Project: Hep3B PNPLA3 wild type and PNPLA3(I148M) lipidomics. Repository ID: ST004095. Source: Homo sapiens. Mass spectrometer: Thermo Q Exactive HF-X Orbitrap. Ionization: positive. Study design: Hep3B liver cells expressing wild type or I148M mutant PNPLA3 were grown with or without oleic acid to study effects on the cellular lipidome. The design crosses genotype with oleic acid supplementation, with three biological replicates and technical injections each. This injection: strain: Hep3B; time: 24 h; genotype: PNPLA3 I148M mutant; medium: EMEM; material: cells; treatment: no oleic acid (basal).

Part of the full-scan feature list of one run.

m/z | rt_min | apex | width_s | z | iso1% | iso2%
970.8372 | 19.79 | 5.7e5 | 6 | - | - | -
733.5518 | 19.79 | 5.2e5 | 6 | - | - | -
211.6898 | 19.79 | 5.0e5 | 6 | - | - | -
211.6848 | 19.79 | 5.0e5 | 8 | - | - | -
573.4873 | 19.81 | 3.4e6 | 13 | 1 | 36 | -
1250.1357 | 19.81 | 3.1e6 | 5 | 1 | 93 | 37
894.7538 | 19.81 | 1.8e6 | 4 | 1 | 77 | -
597.4869 | 19.81 | 1.5e6 | 5 | - | - | -
556.4415 | 19.81 | 1.4e6 | 28 | - | - | -
1230.1663 | 19.81 | 8.6e5 | 4 | - | - | -
512.3003 | 19.81 | 8.1e5 | 37 | - | - | -
1706.4430 | 19.81 | 7.2e5 | 10 | - | - | -
420.3320 | 19.81 | 5.9e5 | 5 | - | - | -
708.6090 | 19.81 | 5.8e5 | 10 | - | - | -
867.6834 | 19.82 | 3.6e6 | 12 | 1 | 57 | 27
891.6830 | 19.82 | 2.6e6 | 5 | 1 | 63 | -
1267.1625 | 19.82 | 2.5e6 | 5 | 1 | 77 | 39
926.7849 | 19.82 | 1.8e6 | 4 | 1 | 69 | -
1461.0510 | 19.82 | 1.4e6 | 16 | 1 | 67 | -
704.6295 | 19.82 | 1.4e6 | 169 | - | - | -
743.6762 | 19.82 | 5.9e5 | 12 | - | - | -
903.7840 | 19.84 | 2.0e6 | 12 | 1 | 37 | -
1029.7875 | 19.84 | 1.1e6 | 4 | 1 | 97 | -
1051.8476 | 19.84 | 1.1e6 | 9 | 1 | 79 | -
504.0405 | 19.84 | 1.0e6 | 36 | - | - | -
1020.7502 | 19.84 | 9.1e5 | 4 | - | - | -
747.6618 | 19.84 | 8.1e5 | 11 | - | - | -
915.8199 | 19.84 | 6.7e5 | 8 | - | - | -
1003.7721 | 19.85 | 3.2e6 | 5 | 1 | 81 | 27
672.5252 | 19.85 | 1.1e6 | 34 | - | - | -
920.7165 | 19.85 | 9.1e5 | 7 | - | - | -
829.6676 | 19.85 | 8.2e5 | 4 | - | - | -
211.1326 | 19.85 | 6.7e5 | 9 | - | - | -
302.3050 | 19.85 | 5.3e5 | 6 | - | - | -
904.7437 | 19.87 | 2.9e6 | 7 | - | - | -
787.6770 | 19.87 | 1.5e6 | 7 | - | - | -
893.6984 | 19.88 | 3.5e6 | 12 | 1 | 67 | 20
889.7259 | 19.88 | 2.3e6 | 5 | 1 | 82 | -
915.7399 | 19.88 | 2.2e6 | 6 | 1 | 59 | -
986.8168 | 19.88 | 2.0e6 | 14 | 1 | 68 | -
